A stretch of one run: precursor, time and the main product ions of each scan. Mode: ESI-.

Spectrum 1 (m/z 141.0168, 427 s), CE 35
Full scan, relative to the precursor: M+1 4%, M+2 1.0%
59.014	100

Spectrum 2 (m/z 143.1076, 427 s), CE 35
59.014	100
143.107	2

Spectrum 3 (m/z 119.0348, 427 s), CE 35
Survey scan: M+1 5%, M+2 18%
59.014	100

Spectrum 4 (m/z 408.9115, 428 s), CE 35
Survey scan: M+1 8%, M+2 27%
59.014	100
156.990	67

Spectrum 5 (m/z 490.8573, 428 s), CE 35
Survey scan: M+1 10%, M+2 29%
59.014	100
156.990	75
294.903	42
141.016	3
289.158	3
232.902	3
51.948	2

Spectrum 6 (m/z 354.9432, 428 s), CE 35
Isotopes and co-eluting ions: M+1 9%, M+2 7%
59.014	100
156.990	30
158.988	6
114.980	6
60.993	2

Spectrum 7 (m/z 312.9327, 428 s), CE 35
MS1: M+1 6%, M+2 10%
59.014	100
156.990	14
253.217	8
213.189	3
146.146	3
141.869	3
83.047	3
212.126	3
293.016	3
68.992	2
215.984	2
228.852	2

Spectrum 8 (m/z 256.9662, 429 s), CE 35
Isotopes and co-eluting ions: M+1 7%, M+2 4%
59.014	100
61.018	3
156.990	3
158.988	2

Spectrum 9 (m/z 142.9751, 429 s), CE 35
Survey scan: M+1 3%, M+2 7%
59.014	100

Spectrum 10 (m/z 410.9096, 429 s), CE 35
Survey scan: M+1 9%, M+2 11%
59.014	100
156.990	47
158.988	11
90.998	4
70.019	3

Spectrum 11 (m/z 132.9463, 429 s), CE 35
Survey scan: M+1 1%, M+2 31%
59.014	100
58.201	7
90.874	7
52.276	7
60.783	6
92.426	6
117.184	6
51.151	6

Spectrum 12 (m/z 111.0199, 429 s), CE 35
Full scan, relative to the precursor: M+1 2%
111.019	100
88.828	30
89.807	28
54.231	27
96.813	26
53.424	25
104.915	24
88.068	24

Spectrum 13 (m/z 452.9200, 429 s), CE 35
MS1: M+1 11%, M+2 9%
156.990	100
59.014	93
158.988	9
114.980	4

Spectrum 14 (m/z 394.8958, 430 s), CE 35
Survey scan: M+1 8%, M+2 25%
59.014	100
156.990	33
142.975	20
158.988	3
146.192	2
344.789	2
241.097	2
382.157	2
143.931	2
60.017	2
209.872	2

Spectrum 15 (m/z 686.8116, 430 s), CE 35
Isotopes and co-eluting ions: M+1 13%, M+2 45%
392.880	100
156.990	78
59.014	66
294.902	42
490.857	7
486.743	2
508.165	2
352.179	2
617.225	2
429.088	2

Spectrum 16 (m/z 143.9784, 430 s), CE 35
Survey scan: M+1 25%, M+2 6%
59.014	100
60.017	24

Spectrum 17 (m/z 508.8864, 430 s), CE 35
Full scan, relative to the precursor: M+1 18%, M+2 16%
156.990	100
59.014	85
158.988	17
470.930	7
135.115	7
59.076	6
53.943	6
66.904	6

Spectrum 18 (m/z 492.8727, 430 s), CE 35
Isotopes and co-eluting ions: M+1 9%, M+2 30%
59.014	100
156.990	75
142.975	16
294.903	12
296.901	8
350.869	8
158.988	7
252.892	6
149.992	4
150.004	3
225.083	3
75.042	3
90.075	3
141.875	3
154.058	2
119.947	2
72.907	2

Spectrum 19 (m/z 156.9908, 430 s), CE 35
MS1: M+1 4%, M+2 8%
59.014	100

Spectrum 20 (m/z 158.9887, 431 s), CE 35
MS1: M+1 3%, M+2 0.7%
59.014	100
61.018	5
60.017	3

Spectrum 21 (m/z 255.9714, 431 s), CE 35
59.014	100
60.017	24
156.990	3
157.994	2

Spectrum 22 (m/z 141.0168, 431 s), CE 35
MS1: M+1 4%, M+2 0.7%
59.014	100

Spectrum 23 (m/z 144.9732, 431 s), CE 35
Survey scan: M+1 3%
59.014	100
61.018	5
60.017	2

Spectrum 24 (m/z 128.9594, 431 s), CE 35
109.351	100
59.013	95
70.709	87
120.796	84
66.117	84
87.249	82
73.530	80
69.439	79

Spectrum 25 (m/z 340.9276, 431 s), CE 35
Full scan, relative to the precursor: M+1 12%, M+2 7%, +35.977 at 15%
59.014	100
142.975	38
156.990	14
144.973	9
114.980	7
100.964	6
60.993	4
158.988	4
141.017	3
294.722	3
158.935	2
145.093	2
225.085	2

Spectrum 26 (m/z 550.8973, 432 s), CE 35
156.990	100
59.014	53
254.968	5
310.935	5

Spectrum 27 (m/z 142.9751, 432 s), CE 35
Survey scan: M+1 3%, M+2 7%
59.014	100
60.017	2

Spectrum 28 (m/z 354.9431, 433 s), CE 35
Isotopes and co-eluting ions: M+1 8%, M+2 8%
59.014	100
156.990	36
114.980	9
158.988	4
60.993	2
118.969	2

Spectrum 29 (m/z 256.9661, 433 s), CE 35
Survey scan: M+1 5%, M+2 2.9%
59.014	100
61.018	3
156.990	3
158.988	2

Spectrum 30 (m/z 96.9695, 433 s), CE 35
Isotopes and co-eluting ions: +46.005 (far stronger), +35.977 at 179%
78.959	100
96.969	7
91.289	3
60.677	3
68.216	3
93.717	3
50.644	3
51.394	2

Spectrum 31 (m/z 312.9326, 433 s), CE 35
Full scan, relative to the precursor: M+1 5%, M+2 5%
59.014	100
253.217	74
116.972	56
262.163	21
99.091	17
186.919	17
278.848	17
59.995	16
70.062	16
72.953	16
222.110	16

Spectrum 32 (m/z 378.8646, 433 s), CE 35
59.014	100
141.017	51
116.972	18
156.991	13
99.006	12
236.918	11
127.001	11
77.071	7
142.975	6
360.706	5
136.845	5

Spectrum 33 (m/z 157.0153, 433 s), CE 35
59.014	100

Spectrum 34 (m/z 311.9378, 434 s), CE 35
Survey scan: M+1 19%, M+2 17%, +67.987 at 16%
183.012	100
59.013	75
179.189	42
218.177	41
116.028	38
55.973	37
169.866	36
108.007	36
75.920	36
145.926	34
224.955	34

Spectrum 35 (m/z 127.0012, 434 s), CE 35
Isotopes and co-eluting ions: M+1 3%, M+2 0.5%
59.014	100

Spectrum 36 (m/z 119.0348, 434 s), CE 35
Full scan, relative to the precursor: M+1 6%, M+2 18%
59.014	100

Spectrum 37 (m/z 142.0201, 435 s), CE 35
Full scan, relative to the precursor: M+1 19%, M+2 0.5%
59.014	100
60.017	21

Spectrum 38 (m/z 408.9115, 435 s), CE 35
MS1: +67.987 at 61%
59.013	100
220.772	79
57.919	73
205.180	69

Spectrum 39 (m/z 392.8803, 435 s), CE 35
59.013	100
123.032	46
66.964	42
107.055	38
74.005	38
128.858	38

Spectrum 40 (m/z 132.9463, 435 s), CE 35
59.013	100
97.570	77
84.020	76

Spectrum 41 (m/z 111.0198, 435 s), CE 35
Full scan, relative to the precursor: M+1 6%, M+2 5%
111.019	100
50.996	32
74.050	32
51.023	29

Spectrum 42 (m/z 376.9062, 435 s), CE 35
59.013	100
141.016	90
99.006	14
217.149	14
365.732	13
98.102	13
192.153	13
94.128	11
204.008	11
76.039	11

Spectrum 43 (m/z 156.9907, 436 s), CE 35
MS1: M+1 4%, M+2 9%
59.014	100

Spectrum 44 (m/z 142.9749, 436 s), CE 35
59.014	100
60.017	32
61.018	23
99.006	5
60.993	3

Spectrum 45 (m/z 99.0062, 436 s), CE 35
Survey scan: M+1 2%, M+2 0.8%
59.014	100

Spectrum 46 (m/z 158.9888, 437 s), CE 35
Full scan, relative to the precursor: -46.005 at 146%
59.013	100
61.018	5
60.017	3

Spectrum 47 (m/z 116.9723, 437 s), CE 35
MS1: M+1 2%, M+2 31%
59.013	100
107.852	6
74.312	6
64.103	5
63.036	5
77.325	5

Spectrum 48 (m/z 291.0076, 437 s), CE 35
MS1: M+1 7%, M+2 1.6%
59.014	100
127.001	73
141.016	36

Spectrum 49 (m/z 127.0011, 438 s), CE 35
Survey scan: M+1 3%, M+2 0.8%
59.014	100

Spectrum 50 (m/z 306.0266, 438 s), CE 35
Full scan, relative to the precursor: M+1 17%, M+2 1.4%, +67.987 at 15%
59.014	100
141.017	46
142.020	26
60.017	21

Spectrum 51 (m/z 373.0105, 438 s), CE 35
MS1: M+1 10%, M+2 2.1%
127.001	100
141.016	75
59.014	64
209.004	4

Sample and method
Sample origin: Vibrio cholerae
Acquired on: Thermo Fusion Orbitrap
Strain: N16961 background
Material: bacterial cells
Method: hilic neg
Sample: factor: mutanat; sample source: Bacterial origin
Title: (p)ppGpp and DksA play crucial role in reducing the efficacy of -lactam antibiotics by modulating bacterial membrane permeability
